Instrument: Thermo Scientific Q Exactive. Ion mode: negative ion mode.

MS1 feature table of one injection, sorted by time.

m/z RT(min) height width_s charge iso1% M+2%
229.066 11.71 3.8e5 19 - - -
117.033 11.71 3.4e5 22 - - -
211.073 11.71 3.1e5 19 - - -
120.057 11.71 2.7e5 24 - - -
370.931 11.71 2.5e5 21 - - -
186.077 11.71 2.3e5 21 - - -
161.045 11.71 1.4e5 24 - - -
181.070 11.71 1.3e5 21 - - -
130.041 11.71 1.2e5 14 - - -
239.077 11.73 3.1e5 19 - - -
123.092 11.73 3.0e5 8 - - -
167.134 11.73 3.0e5 15 - - -
379.379 11.73 2.8e5 15 - - -
105.072 11.73 2.6e5 8 - - -
371.386 11.73 2.5e5 14 - - -
104.062 11.73 2.2e5 24 - - -
232.077 11.73 1.9e5 17 - - -
149.113 11.73 1.7e5 15 - - -
430.177 11.73 1.3e5 22 - - -
567.233 11.73 1.1e5 24 - - -
325.184 11.73 1.1e5 35 - - -
331.114 11.73 9.8e4 24 - - -
165.059 11.73 9.1e4 14 - - -
152.056 11.73 8.9e4 20 - - -
343.074 11.73 8.8e4 29 - - -
372.160 11.73 7.7e4 11 - - -
116.034 11.73 7.4e4 19 - - -
210.076 11.73 7.3e4 21 - - -
136.102 11.73 7.3e4 17 - - -
182.066 11.73 6.8e4 24 - - -
90.046 11.73 6.7e4 18 - - -
244.215 11.73 6.5e4 13 - - -
378.383 11.73 5.7e4 13 - - -
138.067 11.73 4.9e4 10 - - -
154.123 11.73 4.7e4 15 - - -
564.225 11.75 4.0e5 29 - - -
186.082 11.75 3.1e5 21 - - -
317.118 11.75 2.1e5 28 - - -
218.006 11.75 9.8e4 21 - - -
413.116 11.75 9.6e4 10 - - -
619.244 11.75 9.5e4 13 - - -
397.156 11.75 7.5e4 25 - - -
143.035 11.75 7.3e4 20 - - -
452.159 11.75 5.7e4 10 - - -
316.122 11.75 4.9e4 18 - - -
358.113 11.75 4.7e4 19 - - -
377.139 11.78 3.6e5 28 - - -
378.911 11.78 2.9e5 22 - - -
563.230 11.78 1.4e5 22 - - -
121.033 11.78 1.1e5 22 - - -
376.142 11.78 1.1e5 10 - - -
136.024 11.78 8.0e4 27 - - -
339.200 11.78 7.6e4 10 - - -
95.976 11.78 6.8e4 20 - - -
168.070 11.78 6.6e4 8 - - -
377.913 11.78 6.4e4 24 - - -
144.027 11.78 5.0e4 18 - - -
377.908 11.78 4.6e4 21 - - -
245.042 11.78 4.5e4 10 - - -
376.136 11.78 4.0e4 15 - - -
77.015 11.80 2.6e5 25 - - -
183.061 11.80 9.8e4 39 - - -
225.054 11.80 7.7e4 11 - - -
158.127 11.80 6.6e4 80 - - -
75.063 11.80 6.2e4 14 - - -
145.087 11.80 4.3e4 21 - - -
373.126 11.82 2.8e5 27 - - -
372.129 11.82 7.0e4 21 - - -
461.149 11.82 5.4e4 11 - - -
211.000 11.82 5.3e4 19 - - -
128.005 11.82 4.9e4 33 - - -
378.386 11.82 4.6e4 7 - - -
165.056 11.82 4.0e4 16 - - -
115.076 11.85 4.2e5 315 - - -
227.087 11.85 3.7e5 197 - - -
379.383 11.85 2.1e5 10 - - -
262.123 11.85 1.3e5 10 - - -
145.003 11.85 7.3e4 17 - - -
331.097 11.85 6.3e4 8 - - -
379.064 11.85 4.8e4 13 - - -
390.294 11.85 4.3e4 20 - - -
289.050 11.87 2.5e5 36 - - -
114.056 11.87 8.0e4 20 - - -
322.144 11.87 7.9e4 8 - - -
288.054 11.87 6.2e4 18 - - -
212.068 11.87 5.1e4 35 - - -
367.027 11.87 4.7e4 20 - - -
155.071 11.87 4.2e4 314 - - -
147.039 11.87 3.8e4 38 - - -
244.113 11.89 3.7e5 27 - - -
130.135 11.89 1.0e5 11 - - -
141.071 11.89 8.6e4 10 - - -
120.987 11.89 6.5e4 20 - - -
122.022 11.89 5.6e4 16 - - -
346.116 11.89 5.2e4 6 - - -
283.998 11.89 4.7e4 17 - - -
247.948 11.89 4.7e4 12 - - -
377.130 11.89 4.5e4 13 - - -
243.082 11.89 3.8e4 38 - - -
116.972 11.92 2.2e5 6 - - -
96.970 11.92 1.6e5 4 - - -
118.969 11.92 4.9e4 7 - - -
407.136 11.92 4.6e4 7 - - -
179.038 11.94 3.5e5 19 - - -
202.049 11.94 3.8e4 60 - - -
152.047 11.96 4.6e4 33 - - -
185.158 12.01 7.0e4 9 - - -
74.016 12.01 5.4e4 62 - - -
106.041 12.04 3.7e5 12 - - -
140.963 12.04 9.0e4 46 - - -
107.036 12.04 5.3e4 12 - - -
95.011 12.04 4.3e4 13 - - -
96.977 12.06 1.4e5 74 - - -
116.035 12.06 5.7e4 33 - - -
116.972 12.06 5.7e4 18 - - -
102.970 12.09 4.5e4 21 - - -
261.067 12.11 4.2e4 32 - - -
116.035 12.14 5.8e4 15 - - -
160.025 12.14 5.8e4 13 - - -
179.038 12.16 3.6e5 52 - - -
140.964 12.16 8.6e4 7 - - -
94.005 12.16 6.8e4 67 - - -
94.951 12.16 5.4e4 22 - - -
186.104 12.18 5.3e4 66 - - -
285.121 12.21 6.3e4 15 - - -
368.127 12.21 4.1e4 15 - - -
162.068 12.23 7.2e4 13 - - -
94.951 12.31 5.8e4 28 - - -
141.070 12.38 8.8e4 38 - - -
95.010 12.38 5.9e4 38 - - -
130.040 12.41 7.0e4 19 - - -
123.989 12.41 5.7e4 60 - - -
115.051 12.43 2.5e5 12 - - -
97.041 12.46 4.4e4 10 - - -
101.981 12.50 4.2e4 47 - - -
94.951 12.55 5.8e4 10 - - -
246.981 12.58 1.3e5 52 - - -
143.991 12.58 8.5e4 49 - - -
116.972 12.58 4.2e4 6 - - -
182.989 12.60 4.1e4 50 - - -
112.937 12.63 6.1e4 9 - - -
100.986 12.68 1.0e5 60 - - -
141.071 12.68 6.3e4 12 - - -
193.035 12.68 4.2e4 16 - - -
172.958 12.73 4.3e5 67 - - -
181.009 12.73 3.1e5 53 1 6 -
162.960 12.73 2.7e5 46 - - -
228.932 12.73 1.8e5 38 - - -
196.994 12.73 1.2e5 67 - - -
270.943 12.73 1.1e5 43 - - -
223.020 12.73 9.8e4 81 - - -
286.974 12.73 7.0e4 47 - - -
144.975 12.73 6.6e4 47 - - -
294.904 12.73 6.0e4 38 - - -
310.935 12.73 4.5e4 37 - - -
328.985 12.73 4.3e4 53 - - -
173.957 12.73 4.2e4 66 - - -
204.913 12.73 4.2e4 44 - - -
332.112 12.73 3.9e4 10 - - -
204.971 12.75 2.6e5 47 - - -
188.939 12.75 1.6e5 46 - - -
232.979 12.75 6.1e4 64 - - -
198.954 12.75 4.9e4 47 - - -
280.957 12.75 4.0e4 37 - - -
135.895 12.78 1.9e5 6 - - -
90.971 12.78 1.9e5 67 - - -
116.972 12.78 1.2e5 7 - - -
132.900 12.78 9.5e4 7 - - -
137.892 12.78 6.7e4 9 - - -
98.967 12.78 5.7e4 9 - - -
119.947 12.78 5.5e4 6 - - -
180.926 12.78 3.8e4 6 - - -
223.050 12.80 2.6e5 6 - - -
154.947 12.82 2.8e5 69 - - -
285.990 12.85 4.0e4 10 - - -
118.010 12.90 3.3e5 6 - - -
245.997 12.90 1.2e5 14 - - -
246.042 12.90 9.9e4 14 - - -
249.016 12.90 5.5e4 13 - - -
327.061 12.90 4.3e4 11 - - -
262.029 12.90 4.1e4 14 - - -
272.108 12.92 2.7e5 11 - - -
222.036 12.92 2.2e5 16 - - -
88.040 12.92 1.9e5 18 - - -
174.008 12.92 8.0e4 16 - - -
133.051 12.92 4.8e4 63 - - -
228.118 12.92 4.6e4 49 - - -
305.079 12.94 1.3e5 13 - - -
350.122 12.94 5.4e4 13 - - -
363.076 12.94 4.2e4 11 - - -
128.035 12.97 3.9e5 37 1 8 -
158.043 12.97 3.2e5 16 - - -
102.056 12.97 3.2e5 10 - - -
202.033 12.97 2.0e5 14 - - -
281.073 12.97 2.0e5 11 - - -
168.028 12.97 1.6e5 10 - - -
125.900 12.97 1.3e5 40 - - -
293.029 12.97 1.3e5 14 - - -
125.899 12.97 9.8e4 39 - - -
180.051 12.97 9.3e4 13 - - -
89.926 12.97 9.0e4 16 - - -
287.086 12.97 8.9e4 9 - - -
303.055 12.97 8.7e4 13 - - -
303.131 12.97 7.8e4 13 - - -
216.019 12.97 7.4e4 14 - - -
309.068 12.97 7.3e4 10 - - -
400.131 12.97 7.1e4 10 - - -
341.094 12.97 5.7e4 11 - - -
205.072 12.97 5.2e4 16 - - -
175.061 12.97 5.0e4 14 - - -
312.121 12.97 4.4e4 10 - - -
355.046 12.97 3.9e4 13 - - -
234.976 12.99 2.2e5 119 - - -
220.063 12.99 2.0e5 4 2 18 -
233.992 12.99 1.7e5 18 - - -
353.050 12.99 1.1e5 13 - - -
116.035 12.99 7.4e4 13 - - -
127.897 12.99 5.1e4 26 - - -
237.109 12.99 5.1e4 10 - - -
91.921 12.99 3.9e4 14 - - -
140.033 13.02 6.9e4 13 - - -
422.114 13.02 5.2e4 10 - - -
176.009 13.02 5.1e4 13 - - -
295.024 13.02 4.9e4 14 - - -
135.030 13.02 3.8e4 14 - - -
292.016 13.04 3.2e5 13 - - -
462.114 13.04 2.0e5 7 - - -
294.013 13.04 2.0e5 17 - - -
235.954 13.04 1.9e5 14 - - -
197.568 13.04 1.7e5 7 - - -
130.134 13.04 8.4e4 36 - - -
296.008 13.04 7.2e4 18 - - -
165.042 13.04 5.9e4 6 - - -
276.040 13.04 5.6e4 16 - - -
173.057 13.04 5.6e4 7 - - -
122.022 13.04 5.0e4 37 - - -
236.953 13.06 4.1e5 13 - - -
123.902 13.06 3.0e5 39 - - -
242.098 13.06 1.5e5 23 - - -
235.987 13.06 6.3e4 16 - - -
191.056 13.06 4.7e4 14 - - -
172.098 13.06 3.8e4 14 - - -
272.883 13.09 4.2e5 7 - - -
238.000 13.09 3.6e5 16 - - -
192.911 13.09 2.5e5 10 - - -
138.971 13.09 1.4e5 17 - - -
137.987 13.09 4.4e4 19 - - -
203.056 13.09 4.2e4 6 - - -
118.092 13.11 2.7e5 10 - - -
98.987 13.11 1.1e5 7 - - -
528.950 13.11 8.8e4 8 - - -
130.135 13.11 8.4e4 18 - - -
470.897 13.11 8.1e4 6 - - -
95.952 13.11 7.3e4 11 - - -
162.020 13.11 6.6e4 81 - - -
116.032 13.11 6.4e4 84 - - -
136.893 13.11 6.1e4 16 - - -
612.828 13.11 6.0e4 8 - - -
250.145 13.11 5.0e4 212 - - -
338.855 13.11 4.9e4 8 - - -
112.999 13.11 4.8e4 91 - - -
116.934 13.11 4.4e4 39 - - -
195.927 13.13 4.4e5 7 - - -
260.839 13.13 3.9e5 7 - - -
97.964 13.13 3.1e5 7 - - -
261.835 13.13 2.6e5 7 - - -
176.917 13.13 2.2e5 7 - - -
257.845 13.13 1.4e5 6 - - -
98.924 13.13 1.3e5 8 - - -
180.883 13.13 1.2e5 6 - - -
292.895 13.13 1.2e5 7 - - -
254.949 13.13 7.6e4 8 - - -
271.938 13.13 7.1e4 11 - - -
100.960 13.13 5.7e4 7 - - -
112.040 13.13 5.4e4 50 - - -
152.917 13.13 5.0e4 10 - - -
314.877 13.16 3.1e5 8 - - -
135.895 13.16 2.1e5 16 - - -
218.905 13.16 1.9e5 10 - - -
98.987 13.16 1.1e5 7 - - -
492.879 13.16 1.1e5 10 - - -
330.842 13.16 1.0e5 7 - - -
159.894 13.16 8.8e4 11 - - -
232.883 13.16 7.9e4 8 - - -
198.881 13.16 7.6e4 8 - - -
137.892 13.16 7.6e4 16 - - -
178.950 13.16 7.5e4 7 - - -
116.111 13.16 6.3e4 36 - - -
409.001 13.16 6.0e4 7 - - -
434.826 13.16 5.7e4 7 - - -
218.913 13.16 4.6e4 7 - - -
180.942 13.16 4.2e4 10 - - -
202.029 13.16 4.2e4 75 - - -
129.050 13.16 4.0e4 92 - - -
336.859 13.18 4.3e5 10 - - -
194.840 13.18 2.6e5 4 - - -
118.010 13.18 2.0e5 14 - - -
197.885 13.18 1.9e5 8 - - -
132.900 13.18 1.3e5 13 - - -
456.808 13.18 1.3e5 10 - - -
158.939 13.18 9.7e4 26 - - -
143.915 13.18 7.6e4 17 - - -
176.933 13.18 7.0e4 8 - - -
100.004 13.18 5.5e4 147 - - -
226.830 13.18 5.3e4 8 - - -
576.757 13.18 4.6e4 8 - - -
198.884 13.18 4.0e4 7 - - -
319.828 13.18 3.9e4 7 - - -
238.891 13.20 2.0e5 10 - - -
283.044 13.20 1.9e5 6 - - -
358.841 13.20 1.4e5 7 - - -
320.828 13.20 9.3e4 6 - - -
318.827 13.20 8.8e4 6 - - -
127.040 13.20 8.3e4 317 - - -
294.831 13.20 8.0e4 7 - - -
314.829 13.20 7.5e4 8 - - -
317.828 13.20 6.7e4 8 - - -
478.790 13.20 6.6e4 10 - - -
285.002 13.23 3.3e5 7 - - -
270.925 13.23 2.8e5 6 - - -
216.854 13.23 2.5e5 7 - - -
273.883 13.23 2.2e5 9 - - -
196.904 13.23 1.9e5 9 - - -
88.988 13.23 1.8e5 14 - - -
260.873 13.23 1.4e5 7 - - -
237.953 13.23 1.3e5 10 - - -
314.930 13.23 1.2e5 9 - - -
357.950 13.23 1.2e5 10 - - -
218.942 13.23 1.1e5 6 - - -
175.025 13.23 6.2e4 10 - - -
316.890 13.23 5.7e4 6 - - -
173.009 13.23 5.7e4 11 - - -
129.019 13.23 5.6e4 44 - - -
234.958 13.23 4.9e4 17 - - -
137.987 13.23 4.9e4 7 - - -
379.932 13.23 4.8e4 6 - - -
350.861 13.23 4.3e4 7 - - -
125.097 13.23 4.2e4 312 - - -
95.011 13.23 3.9e4 10 - - -
217.976 13.25 3.2e5 6 - - -
196.903 13.25 2.5e5 10 - - -
166.014 13.25 2.4e5 17 - - -
133.014 13.25 2.3e5 52 - - -
200.945 13.25 2.2e5 17 - - -
173.986 13.25 2.1e5 6 - - -
155.976 13.25 2.0e5 6 - - -
116.921 13.25 1.7e5 9 - - -
100.934 13.25 1.5e5 7 - - -
161.914 13.25 1.5e5 7 - - -
122.025 13.25 1.1e5 32 - - -
131.071 13.25 8.9e4 329 - - -
158.082 13.25 8.0e4 82 - - -
113.926 13.25 7.9e4 6 - - -
100.926 13.25 7.2e4 14 - - -
176.895 13.25 6.3e4 10 - - -
177.903 13.25 6.2e4 7 - - -
189.040 13.25 5.7e4 9 - - -
265.011 13.25 5.6e4 9 - - -
205.072 13.25 5.4e4 14 - - -
247.069 13.25 5.3e4 17 - - -
274.880 13.25 5.2e4 9 - - -
203.056 13.25 4.3e4 7 - - -
97.931 13.25 3.8e4 16 - - -
304.135 13.27 2.4e5 11 - - -
259.091 13.27 2.2e5 9 - - -
165.019 13.27 1.6e5 58 - - -
259.982 13.27 1.2e5 10 - - -
127.051 13.27 1.2e5 13 - - -
127.015 13.27 1.2e5 193 - - -
116.888 13.27 9.5e4 37 - - -
156.028 13.27 8.8e4 11 - - -
194.992 13.27 6.6e4 14 - - -
130.034 13.27 6.5e4 80 - - -
167.044 13.27 6.1e4 10 - - -
227.065 13.27 5.8e4 9 - - -
175.061 13.27 5.1e4 19 - - -
341.985 13.27 4.8e4 7 - - -
195.051 13.27 4.3e4 59 - - -
286.102 13.27 4.2e4 6 - - -
75.028 13.30 1.5e5 13 - - -
292.016 13.30 1.4e5 16 - - -
141.070 13.30 1.0e5 37 - - -
222.036 13.30 9.5e4 13 - - -
249.987 13.30 8.6e4 13 - - -
195.089 13.30 8.5e4 9 - - -
334.177 13.30 6.6e4 9 - - -
203.028 13.32 1.3e5 17 - - -
140.963 13.32 1.1e5 61 - - -
147.030 13.32 9.1e4 24 - - -
187.098 13.32 7.6e4 120 - - -
226.103 13.32 6.6e4 104 - - -
173.082 13.32 5.2e4 78 - - -
245.997 13.32 4.7e4 9 - - -
215.010 13.32 4.3e4 173 - - -
203.023 13.35 8.9e4 66 - - -
202.026 13.35 8.9e4 66 - - -
223.985 13.37 1.5e5 16 - - -
141.071 13.37 9.7e4 19 - - -
116.035 13.37 7.8e4 39 - - -
245.967 13.37 6.4e4 19 - - -
